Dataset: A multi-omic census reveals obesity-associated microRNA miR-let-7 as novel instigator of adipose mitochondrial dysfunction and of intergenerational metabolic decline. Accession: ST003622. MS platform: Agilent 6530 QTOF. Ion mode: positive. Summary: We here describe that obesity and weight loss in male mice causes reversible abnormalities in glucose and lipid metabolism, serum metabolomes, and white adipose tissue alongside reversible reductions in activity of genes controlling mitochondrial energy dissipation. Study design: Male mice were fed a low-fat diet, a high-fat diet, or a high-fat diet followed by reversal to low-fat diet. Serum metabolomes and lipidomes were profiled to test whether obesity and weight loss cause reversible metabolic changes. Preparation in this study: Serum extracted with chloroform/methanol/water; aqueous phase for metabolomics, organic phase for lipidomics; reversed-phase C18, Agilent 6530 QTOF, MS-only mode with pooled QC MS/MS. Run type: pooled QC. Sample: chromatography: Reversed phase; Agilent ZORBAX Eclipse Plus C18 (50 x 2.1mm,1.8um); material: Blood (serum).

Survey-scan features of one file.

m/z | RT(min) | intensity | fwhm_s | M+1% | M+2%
162.075 | 1.54 | 4.0e3 | 3 | - | -
144.065 | 1.54 | 1.6e3 | 6 | - | -
126.017 | 1.54 | 1.5e3 | 11 | - | -
169.044 | 1.55 | 1.4e3 | 5 | - | -
198.097 | 1.55 | 8.9e2 | 2 | - | -
204.055 | 1.55 | 7.9e2 | 3 | - | -
213.123 | 1.55 | 1.2e3 | 5 | - | -
120.067 | 1.56 | 1.5e3 | 4 | - | -
142.949 | 1.56 | 1.1e3 | 6 | - | -
185.987 | 1.57 | 7.7e2 | 7 | - | -
224.128 | 1.57 | 1.5e3 | 5 | - | -
206.048 | 1.57 | 1.1e3 | 3 | - | -
60.044 | 1.57 | 1.0e3 | 2 | - | -
64.081 | 1.57 | 8.2e2 | 6 | - | -
121.140 | 1.58 | 3.6e3 | 6 | - | -
775.211 | 1.58 | 1.7e3 | 3 | - | -
156.066 | 1.58 | 1.6e3 | 5 | - | -
123.058 | 1.58 | 1.1e3 | 7 | - | -
388.110 | 1.58 | 4.0e3 | 3 | 37 | -
161.005 | 1.59 | 9.6e2 | 6 | - | -
402.125 | 1.59 | 9.0e2 | 2 | - | -
160.130 | 1.59 | 1.4e3 | 6 | - | -
661.327 | 1.59 | 1.3e3 | 2 | - | -
334.968 | 1.59 | 1.2e3 | 3 | - | -
359.062 | 1.59 | 1.1e3 | 3 | - | -
208.155 | 1.60 | 3.6e3 | 3 | - | -
331.167 | 1.60 | 3.0e3 | 3 | 32 | -
243.083 | 1.60 | 2.0e3 | 3 | - | -
115.041 | 1.60 | 1.2e3 | 3 | - | -
158.963 | 1.60 | 2.2e3 | 4 | - | -
136.049 | 1.60 | 1.8e3 | 7 | - | -
325.017 | 1.60 | 1.7e3 | 3 | - | -
289.042 | 1.60 | 1.2e3 | 2 | - | -
511.129 | 1.60 | 1.2e3 | 2 | - | -
329.032 | 1.60 | 1.1e3 | 3 | - | -
116.106 | 1.60 | 1.1e3 | 3 | - | -
533.111 | 1.60 | 1.0e3 | 2 | - | -
387.009 | 1.60 | 9.3e2 | 3 | - | -
162.529 | 1.61 | 1.6e3 | 3 | - | -
345.002 | 1.61 | 1.5e3 | 2 | - | -
198.102 | 1.61 | 1.2e3 | 3 | - | -
513.102 | 1.61 | 1.2e3 | 2 | - | -
287.053 | 1.61 | 7.6e2 | 2 | - | -
280.994 | 1.61 | 7.6e2 | 6 | - | -
97.029 | 1.61 | 7.3e2 | 4 | - | -
85.029 | 1.61 | 8.1e2 | 9 | - | -
219.040 | 1.61 | 8.1e2 | 3 | - | -
150.981 | 1.61 | 7.5e2 | 4 | - | -
190.071 | 1.62 | 4.3e3 | 2 | - | -
212.053 | 1.62 | 4.1e3 | 2 | - | -
105.054 | 1.62 | 2.0e3 | 3 | - | -
180.101 | 1.62 | 1.4e3 | 3 | - | -
366.117 | 1.62 | 1.4e3 | 2 | - | -
175.019 | 1.62 | 1.1e3 | 5 | - | -
149.018 | 1.62 | 8.2e2 | 2 | - | -
148.066 | 1.62 | 7.3e2 | 1 | - | -
326.124 | 1.63 | 1.2e3 | 4 | - | -
172.061 | 1.63 | 9.6e2 | 3 | - | -
195.997 | 1.63 | 7.1e2 | 3 | - | -
314.133 | 1.63 | 1.6e3 | 3 | - | -
242.063 | 1.63 | 9.4e2 | 3 | - | -
238.094 | 1.64 | 1.5e3 | 3 | - | -
304.139 | 1.64 | 1.9e3 | 3 | - | -
273.156 | 1.64 | 8.8e2 | 3 | - | -
158.966 | 1.65 | 2.2e3 | 3 | - | -
131.930 | 1.65 | 1.9e3 | 9 | - | -
174.956 | 1.65 | 1.2e3 | 2 | - | -
202.026 | 1.65 | 1.0e3 | 7 | - | -
127.038 | 1.65 | 1.0e3 | 11 | - | -
265.021 | 1.65 | 8.8e2 | 4 | - | -
223.994 | 1.65 | 7.1e2 | 2 | - | -
179.991 | 1.65 | 1.3e3 | 5 | - | -
186.075 | 1.65 | 1.2e3 | 4 | - | -
378.141 | 1.65 | 8.9e2 | 3 | - | -
174.036 | 1.66 | 1.4e3 | 2 | - | -
119.088 | 1.66 | 1.2e3 | 3 | - | -
456.235 | 1.66 | 1.1e3 | 2 | - | -
144.065 | 1.66 | 1.1e3 | 6 | - | -
142.955 | 1.66 | 9.0e2 | 5 | - | -
214.080 | 1.66 | 7.3e2 | 1 | - | -
322.129 | 1.66 | 1.4e3 | 3 | - | -
151.035 | 1.66 | 1.1e3 | 8 | - | -
195.992 | 1.66 | 8.3e2 | 2 | - | -
160.124 | 1.66 | 7.6e2 | 3 | - | -
245.161 | 1.67 | 1.1e3 | 3 | - | -
292.119 | 1.68 | 1.1e3 | 4 | - | -
273.975 | 1.68 | 7.1e2 | 4 | - | -
192.124 | 1.68 | 2.0e3 | 2 | - | -
159.023 | 1.68 | 7.3e2 | 2 | - | -
132.078 | 1.69 | 3.5e3 | 5 | 16 | 22
233.114 | 1.69 | 2.3e3 | 3 | - | -
147.108 | 1.69 | 1.8e3 | 10 | - | -
120.061 | 1.69 | 1.4e3 | 2 | - | -
749.262 | 1.69 | 1.2e3 | 2 | - | -
266.038 | 1.69 | 1.1e3 | 3 | - | -
213.125 | 1.69 | 7.2e2 | 5 | - | -
278.125 | 1.69 | 3.6e3 | 3 | 20 | -
107.050 | 1.69 | 3.4e3 | 2 | - | -
453.051 | 1.69 | 2.8e3 | 2 | - | -
220.037 | 1.69 | 2.5e3 | 2 | - | -
95.050 | 1.69 | 2.4e3 | 3 | - | -
147.111 | 1.69 | 1.8e3 | 2 | - | -
568.186 | 1.69 | 1.8e3 | 2 | 51 | -
598.147 | 1.69 | 1.7e3 | 2 | - | -
417.073 | 1.69 | 1.5e3 | 2 | - | -
401.101 | 1.69 | 1.2e3 | 3 | - | -
515.046 | 1.69 | 1.1e3 | 2 | - | -
455.051 | 1.69 | 1.1e3 | 2 | - | -
227.059 | 1.69 | 8.7e2 | 3 | - | -
130.967 | 1.69 | 7.2e2 | 8 | - | -
77.039 | 1.70 | 3.0e3 | 3 | - | -
112.050 | 1.70 | 2.0e3 | 3 | - | -
282.006 | 1.70 | 2.0e3 | 3 | - | -
582.174 | 1.70 | 1.7e3 | 2 | 46 | -
266.033 | 1.70 | 1.6e3 | 3 | - | -
242.153 | 1.70 | 7.1e2 | 2 | - | -
280.092 | 1.70 | 3.8e3 | 2 | 16 | -
226.046 | 1.70 | 2.9e3 | 4 | - | -
258.109 | 1.70 | 2.3e3 | 2 | - | -
271.978 | 1.70 | 1.8e3 | 4 | - | -
296.061 | 1.70 | 1.2e3 | 2 | - | -
163.063 | 1.70 | 7.3e2 | 4 | - | -
281.000 | 1.70 | 7.2e2 | 7 | - | -
81.521 | 1.71 | 2.0e3 | 6 | - | -
227.135 | 1.71 | 8.9e2 | 2 | - | -
308.033 | 1.71 | 7.4e2 | 2 | - | -
109.075 | 1.71 | 7.1e2 | 5 | - | -
230.155 | 1.72 | 1.1e3 | 3 | - | -
353.135 | 1.73 | 2.4e3 | 3 | - | -
365.173 | 1.73 | 8.9e2 | 2 | - | -
178.122 | 1.73 | 1.2e3 | 11 | - | -
336.118 | 1.73 | 9.2e2 | 1 | - | -
163.057 | 1.73 | 7.4e2 | 3 | - | -
125.986 | 1.74 | 3.7e3 | 11 | - | -
116.976 | 1.74 | 8.8e2 | 10 | - | -
133.927 | 1.74 | 7.3e2 | 11 | - | -
228.085 | 1.74 | 1.8e3 | 2 | - | -
61.008 | 1.74 | 1.6e3 | 13 | - | -
174.957 | 1.74 | 1.1e3 | 3 | - | -
120.064 | 1.74 | 8.7e2 | 5 | - | -
128.071 | 1.74 | 7.8e2 | 3 | - | -
208.064 | 1.75 | 1.5e3 | 3 | - | -
327.080 | 1.75 | 1.0e3 | 2 | - | -
305.099 | 1.75 | 7.5e2 | 2 | - | -
97.969 | 1.75 | 1.6e3 | 12 | - | -
110.011 | 1.75 | 1.3e3 | 7 | - | -
130.525 | 1.75 | 9.4e2 | 5 | - | -
113.031 | 1.76 | 8.7e2 | 2 | - | -
121.140 | 1.76 | 3.7e3 | 30 | - | -
221.092 | 1.76 | 2.9e3 | 3 | - | -
194.117 | 1.76 | 2.7e3 | 4 | - | -
130.008 | 1.76 | 2.3e3 | 17 | - | -
185.040 | 1.76 | 7.4e2 | 3 | - | -
102.013 | 1.77 | 2.9e3 | 12 | - | -
179.990 | 1.77 | 1.6e3 | 7 | - | -
127.040 | 1.77 | 1.0e3 | 6 | - | -
84.960 | 1.77 | 9.7e2 | 14 | - | -
186.076 | 1.77 | 8.4e2 | 14 | - | -
89.507 | 1.77 | 2.9e3 | 6 | - | -
158.962 | 1.77 | 2.3e3 | 7 | - | -
174.034 | 1.77 | 1.1e3 | 7 | - | -
230.158 | 1.77 | 9.4e2 | 6 | - | -
188.092 | 1.78 | 1.6e3 | 2 | - | -
144.067 | 1.78 | 1.1e3 | 2 | - | -
195.992 | 1.78 | 1.0e3 | 7 | - | -
922.439 | 1.79 | 7.5e2 | 2 | - | -
159.025 | 1.79 | 9.8e2 | 5 | - | -
353.017 | 1.80 | 1.4e3 | 2 | - | -
184.983 | 1.80 | 9.5e2 | 9 | - | -
337.044 | 1.80 | 8.2e2 | 6 | - | -
103.038 | 1.80 | 1.1e3 | 4 | - | -
288.076 | 1.81 | 2.9e3 | 3 | - | -
392.114 | 1.81 | 2.2e3 | 3 | - | -
353.088 | 1.81 | 1.4e3 | 2 | - | -
55.019 | 1.81 | 1.3e3 | 3 | - | -
178.973 | 1.81 | 1.3e3 | 1 | - | -
281.027 | 1.81 | 1.3e3 | 4 | - | -
115.076 | 1.81 | 9.5e2 | 4 | - | -
428.085 | 1.81 | 8.7e2 | 3 | - | -
257.009 | 1.81 | 7.0e2 | 3 | - | -
304.048 | 1.81 | 2.5e3 | 3 | - | -
176.066 | 1.81 | 1.9e3 | 4 | - | -
326.030 | 1.81 | 1.6e3 | 2 | - | -
435.141 | 1.81 | 1.5e3 | 3 | - | -
182.028 | 1.81 | 1.5e3 | 7 | - | -
427.165 | 1.81 | 1.2e3 | 3 | - | -
69.071 | 1.81 | 1.2e3 | 3 | - | -
405.182 | 1.81 | 8.0e2 | 3 | - | -
290.981 | 1.81 | 7.2e2 | 4 | - | -
154.084 | 1.82 | 4.0e3 | 4 | - | -
119.036 | 1.82 | 2.9e3 | 4 | - | -
174.125 | 1.82 | 2.4e3 | 3 | - | -
303.011 | 1.82 | 1.7e3 | 4 | - | -
419.171 | 1.82 | 1.7e3 | 2 | - | -
221.997 | 1.82 | 8.2e2 | 3 | - | -
457.121 | 1.82 | 8.2e2 | 2 | - | -
141.066 | 1.82 | 7.4e2 | 3 | - | -
133.929 | 1.82 | 7.4e2 | 10 | - | -
141.016 | 1.82 | 3.5e3 | 4 | - | -
255.001 | 1.82 | 3.2e3 | 5 | - | -
322.107 | 1.82 | 3.0e3 | 2 | - | -
73.029 | 1.82 | 2.2e3 | 3 | - | -
393.034 | 1.82 | 2.0e3 | 3 | - | -
259.031 | 1.82 | 1.9e3 | 3 | - | -
289.973 | 1.82 | 1.9e3 | 4 | - | -
414.095 | 1.82 | 1.5e3 | 3 | - | -
175.119 | 1.82 | 1.4e3 | 5 | - | -
408.007 | 1.82 | 1.2e3 | 2 | - | -
103.036 | 1.82 | 1.0e3 | 4 | - | -
441.084 | 1.82 | 1.0e3 | 5 | - | -
280.029 | 1.82 | 9.4e2 | 3 | - | -
330.996 | 1.82 | 8.0e2 | 3 | - | -
312.962 | 1.83 | 1.2e3 | 4 | - | -
302.050 | 1.83 | 1.1e3 | 3 | - | -
142.946 | 1.83 | 7.2e2 | 3 | - | -
99.508 | 1.83 | 7.0e2 | 5 | - | -
255.004 | 1.84 | 3.3e3 | 4 | - | -
156.981 | 1.84 | 1.8e3 | 6 | - | -
212.985 | 1.84 | 9.9e2 | 5 | - | -
263.077 | 1.84 | 8.6e2 | 8 | - | -
161.002 | 1.84 | 7.6e2 | 9 | - | -
344.130 | 1.84 | 7.3e2 | 2 | - | -
419.317 | 1.84 | 7.0e2 | 5 | - | -
353.018 | 1.84 | 1.7e3 | 2 | - | -
90.504 | 1.84 | 1.6e3 | 5 | - | -
296.990 | 1.84 | 1.5e3 | 3 | - | -
215.982 | 1.84 | 9.5e2 | 3 | - | -
198.097 | 1.84 | 8.0e2 | 2 | - | -
144.064 | 1.85 | 1.0e3 | 9 | - | -
230.025 | 1.85 | 3.0e3 | 3 | - | -
198.007 | 1.85 | 2.3e3 | 6 | - | -
188.998 | 1.85 | 1.9e3 | 2 | - | -
224.129 | 1.85 | 9.6e2 | 11 | - | -
76.040 | 1.85 | 7.3e2 | 2 | - | -
292.116 | 1.86 | 1.0e3 | 2 | - | -
195.996 | 1.86 | 7.0e2 | 2 | - | -
147.078 | 1.86 | 3.9e3 | 3 | - | -
183.081 | 1.86 | 1.3e3 | 3 | - | -
169.058 | 1.87 | 3.9e3 | 3 | - | -
245.160 | 1.87 | 3.8e3 | 3 | - | -
158.962 | 1.87 | 1.6e3 | 3 | - | -
262.127 | 1.87 | 1.5e3 | 3 | - | -
262.036 | 1.87 | 1.2e3 | 2 | - | -
238.981 | 1.87 | 9.3e2 | 4 | - | -
128.070 | 1.87 | 7.9e2 | 7 | - | -
248.150 | 1.87 | 7.0e2 | 6 | - | -
154.048 | 1.87 | 4.0e3 | 3 | - | -
361.138 | 1.87 | 2.6e3 | 3 | 29 | -
129.066 | 1.87 | 1.7e3 | 3 | - | -
167.014 | 1.87 | 8.5e2 | 2 | - | -
90.055 | 1.88 | 2.7e3 | 2 | - | -
162.114 | 1.88 | 1.6e3 | 6 | - | -
130.008 | 1.88 | 1.2e3 | 4 | - | -
179.991 | 1.88 | 9.9e2 | 2 | - | -
316.138 | 1.88 | 2.2e3 | 4 | - | -
122.963 | 1.88 | 7.5e2 | 5 | - | -
307.089 | 1.89 | 8.7e2 | 5 | - | -
175.018 | 1.90 | 2.5e3 | 2 | - | -
269.235 | 1.90 | 2.0e3 | 2 | - | -
261.028 | 1.90 | 1.3e3 | 4 | - | -
262.018 | 1.90 | 2.9e3 | 3 | - | -
61.008 | 1.90 | 2.9e3 | 5 | - | -
69.034 | 1.90 | 1.1e3 | 4 | - | -
241.026 | 1.91 | 3.9e3 | 4 | 18 | 25
113.964 | 1.91 | 2.9e3 | 10 | - | -
189.009 | 1.91 | 2.2e3 | 4 | - | -
293.056 | 1.91 | 1.2e3 | 3 | - | -
105.013 | 1.91 | 1.1e3 | 4 | - | -
291.083 | 1.91 | 1.0e3 | 3 | - | -
72.937 | 1.91 | 9.9e2 | 4 | - | -
367.066 | 1.91 | 8.2e2 | 2 | - | -
139.963 | 1.91 | 7.4e2 | 6 | - | -
105.054 | 1.91 | 3.6e3 | 3 | - | -
184.025 | 1.91 | 1.2e3 | 3 | - | -
204.978 | 1.91 | 1.2e3 | 3 | - | -
134.027 | 1.91 | 1.0e3 | 1 | - | -
411.032 | 1.91 | 9.8e2 | 2 | - | -
164.996 | 1.91 | 8.6e2 | 3 | - | -
381.069 | 1.91 | 7.8e2 | 1 | - | -
351.091 | 1.92 | 3.4e3 | 3 | - | -
145.049 | 1.92 | 3.0e3 | 5 | - | -
285.004 | 1.92 | 1.3e3 | 4 | - | -
231.074 | 1.92 | 1.1e3 | 2 | - | -
366.063 | 1.92 | 1.1e3 | 3 | - | -
191.052 | 1.92 | 9.8e2 | 2 | - | -
335.123 | 1.92 | 7.4e2 | 3 | - | -
120.065 | 1.92 | 7.1e2 | 3 | - | -
43.019 | 1.92 | 2.5e3 | 3 | - | -
275.049 | 1.92 | 2.1e3 | 3 | - | -
185.040 | 1.92 | 1.5e3 | 4 | - | -
263.022 | 1.92 | 1.4e3 | 4 | - | -
253.064 | 1.92 | 1.2e3 | 2 | - | -
221.023 | 1.92 | 1.1e3 | 5 | - | -
230.157 | 1.92 | 9.8e2 | 8 | - | -
85.029 | 1.92 | 8.1e2 | 6 | - | -
172.956 | 1.93 | 2.7e3 | 15 | - | -
188.050 | 1.93 | 1.3e3 | 5 | - | -
126.020 | 1.93 | 1.1e3 | 5 | - | -
200.089 | 1.93 | 1.6e3 | 2 | - | -
130.050 | 1.93 | 9.8e2 | 3 | - | -
178.120 | 1.93 | 8.0e2 | 2 | - | -
198.076 | 1.94 | 2.6e3 | 1 | - | -
175.019 | 1.94 | 2.1e3 | 3 | - | -
98.985 | 1.94 | 1.4e3 | 9 | - | -
216.045 | 1.94 | 1.3e3 | 3 | - | -
158.080 | 1.95 | 1.6e3 | 3 | - | -
130.082 | 1.95 | 7.4e2 | 6 | - | -
139.969 | 1.95 | 8.3e2 | 3 | - | -
142.954 | 1.95 | 7.9e2 | 4 | - | -
219.030 | 1.96 | 1.0e3 | 3 | - | -
241.152 | 1.96 | 1.4e3 | 4 | - | -
221.997 | 1.96 | 7.1e2 | 6 | - | -
154.084 | 1.97 | 4.2e3 | 4 | - | -
301.144 | 1.97 | 1.4e3 | 3 | - | -
87.176 | 1.97 | 1.0e3 | 4 | - | -
176.067 | 1.97 | 3.8e3 | 5 | - | -
203.052 | 1.97 | 3.2e3 | 8 | - | -
448.211 | 1.97 | 2.1e3 | 2 | - | -
432.238 | 1.97 | 1.8e3 | 2 | 28 | -
353.095 | 1.97 | 1.7e3 | 4 | - | -
418.250 | 1.97 | 1.7e3 | 3 | - | -
317.120 | 1.97 | 1.4e3 | 3 | - | -
156.040 | 1.97 | 1.3e3 | 2 | - | -
549.343 | 1.97 | 1.3e3 | 2 | - | -
470.192 | 1.97 | 1.1e3 | 3 | - | -
366.134 | 1.97 | 1.0e3 | 4 | - | -
333.163 | 1.97 | 9.2e2 | 4 | - | -
136.057 | 1.98 | 2.4e3 | 4 | - | -
232.027 | 1.98 | 2.1e3 | 5 | - | -
353.090 | 1.98 | 1.3e3 | 3 | - | -
216.056 | 1.98 | 1.2e3 | 4 | - | -
363.120 | 1.98 | 1.1e3 | 3 | - | -
440.234 | 1.98 | 1.1e3 | 3 | - | -
288.072 | 1.98 | 7.2e2 | 3 | - | -
349.113 | 1.98 | 7.1e2 | 4 | - | -
366.127 | 1.98 | 1.2e3 | 2 | - | -
175.119 | 1.98 | 9.6e2 | 6 | - | -
504.260 | 1.99 | 1.7e3 | 3 | 26 | -
329.144 | 1.99 | 8.3e2 | 3 | - | -
223.993 | 1.99 | 7.4e2 | 3 | - | -
252.633 | 2.00 | 7.5e2 | 3 | - | -
251.065 | 2.00 | 2.7e3 | 3 | - | -
254.009 | 2.00 | 7.2e2 | 3 | - | -
193.097 | 2.01 | 3.9e3 | 3 | - | -
419.312 | 2.01 | 9.2e2 | 6 | - | -
113.035 | 2.01 | 2.5e3 | 3 | - | -
117.055 | 2.01 | 1.3e3 | 5 | - | -
144.061 | 2.01 | 8.3e2 | 3 | - | -
364.124 | 2.01 | 8.3e2 | 3 | - | -
154.967 | 2.01 | 8.0e2 | 3 | - | -
99.045 | 2.02 | 1.3e3 | 3 | - | -
428.079 | 2.02 | 2.3e3 | 4 | - | -
130.046 | 2.03 | 9.8e2 | 5 | - | -
263.074 | 2.03 | 8.2e2 | 4 | - | -
314.133 | 2.03 | 1.8e3 | 2 | - | -
154.972 | 2.03 | 8.7e2 | 6 | - | -
316.137 | 2.04 | 3.2e3 | 5 | - | -
131.930 | 2.04 | 1.6e3 | 24 | - | -
234.134 | 2.04 | 1.1e3 | 2 | - | -
174.122 | 2.04 | 9.2e2 | 4 | - | -
277.144 | 2.04 | 8.1e2 | 6 | - | -
223.069 | 2.05 | 2.1e3 | 3 | - | -
194.117 | 2.05 | 1.2e3 | 3 | - | -
241.155 | 2.06 | 1.4e3 | 8 | - | -
196.096 | 2.06 | 1.2e3 | 3 | - | -
139.966 | 2.06 | 1.1e3 | 8 | - | -
162.113 | 2.06 | 9.5e2 | 3 | - | -
291.071 | 2.06 | 1.5e3 | 2 | - | -
419.315 | 2.07 | 7.8e2 | 8 | - | -
186.074 | 2.07 | 1.3e3 | 7 | - | -
163.058 | 2.07 | 8.2e2 | 6 | - | -
225.000 | 2.08 | 1.0e3 | 2 | - | -
174.953 | 2.08 | 7.6e2 | 2 | - | -
145.049 | 2.08 | 3.4e3 | 11 | - | -
274.126 | 2.08 | 2.6e3 | 2 | - | -
233.059 | 2.08 | 2.2e3 | 2 | - | -
185.040 | 2.08 | 1.5e3 | 5 | - | -
105.053 | 2.08 | 1.2e3 | 2 | - | -
189.006 | 2.08 | 1.0e3 | 6 | - | -
87.044 | 2.09 | 3.2e3 | 3 | - | -
313.040 | 2.09 | 2.7e3 | 3 | - | -
127.038 | 2.09 | 2.0e3 | 3 | - | -
241.026 | 2.09 | 1.6e3 | 3 | 28 | -
105.054 | 2.09 | 1.5e3 | 3 | - | -
335.023 | 2.09 | 1.4e3 | 3 | - | -
339.152 | 2.09 | 1.2e3 | 2 | - | -
253.151 | 2.09 | 7.6e2 | 3 | - | -
85.029 | 2.09 | 7.1e2 | 10 | - | -
200.000 | 2.09 | 2.5e3 | 3 | 24 | -
149.019 | 2.09 | 2.2e3 | 4 | - | -
329.009 | 2.09 | 2.0e3 | 3 | - | -
273.155 | 2.09 | 1.2e3 | 5 | - | -
247.046 | 2.09 | 9.6e2 | 2 | - | -
445.080 | 2.09 | 7.4e2 | 3 | - | -
203.973 | 2.09 | 7.2e2 | 4 | - | -
59.051 | 2.10 | 1.1e3 | 2 | - | -
322.053 | 2.11 | 1.5e3 | 2 | - | -
311.053 | 2.11 | 1.1e3 | 3 | - | -
147.110 | 2.11 | 7.7e2 | 3 | - | -
289.069 | 2.11 | 1.7e3 | 3 | - | -
